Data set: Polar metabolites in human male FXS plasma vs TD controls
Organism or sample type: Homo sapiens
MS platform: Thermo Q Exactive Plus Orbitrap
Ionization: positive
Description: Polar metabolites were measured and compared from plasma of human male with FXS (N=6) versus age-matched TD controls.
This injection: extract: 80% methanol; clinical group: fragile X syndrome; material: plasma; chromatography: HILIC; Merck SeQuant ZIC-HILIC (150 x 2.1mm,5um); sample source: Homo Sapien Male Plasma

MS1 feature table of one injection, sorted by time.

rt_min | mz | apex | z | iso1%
14.86 | 966.383 | 8.5e4 | - | -
14.86 | 230.150 | 4.5e4 | - | -
14.88 | 119.086 | 8.7e4 | - | -
14.88 | 147.076 | 5.4e4 | - | -
14.88 | 114.078 | 5.1e4 | - | -
14.88 | 231.181 | 3.5e4 | - | -
14.91 | 100.051 | 5.1e4 | - | -
14.93 | 324.216 | 4.8e4 | - | -
14.95 | 88.079 | 7.3e4 | - | -
14.95 | 169.133 | 4.6e4 | - | -
14.95 | 317.934 | 4.1e4 | - | -
14.98 | 915.628 | 8.2e4 | - | -
14.98 | 334.960 | 5.5e4 | - | -
14.98 | 166.064 | 5.2e4 | - | -
14.98 | 142.106 | 5.0e4 | - | -
14.98 | 218.984 | 5.0e4 | - | -
14.98 | 199.108 | 4.8e4 | - | -
15.00 | 157.028 | 5.2e4 | - | -
15.03 | 316.190 | 4.7e4 | - | -
15.03 | 156.102 | 3.9e4 | - | -
15.05 | 225.144 | 5.1e4 | - | -
15.05 | 278.995 | 4.3e4 | - | -
15.05 | 132.089 | 3.9e4 | - | -
15.08 | 126.103 | 2.7e5 | - | -
15.08 | 826.755 | 1.7e5 | - | -
15.10 | 721.017 | 1.1e5 | - | -
15.10 | 83.086 | 5.3e4 | - | -
15.12 | 915.576 | 8.5e4 | - | -
15.15 | 250.176 | 4.8e4 | - | -
15.17 | 124.041 | 1.6e5 | - | -
15.17 | 915.684 | 1.1e5 | - | -
15.17 | 89.060 | 5.0e4 | - | -
15.17 | 127.050 | 4.3e4 | - | -
15.20 | 119.086 | 1.0e5 | - | -
15.20 | 803.276 | 6.1e4 | - | -
15.20 | 74.099 | 5.4e4 | - | -
15.20 | 168.113 | 4.8e4 | - | -
15.22 | 138.066 | 5.4e4 | - | -
15.22 | 127.039 | 5.2e4 | - | -
15.22 | 270.109 | 4.6e4 | - | -
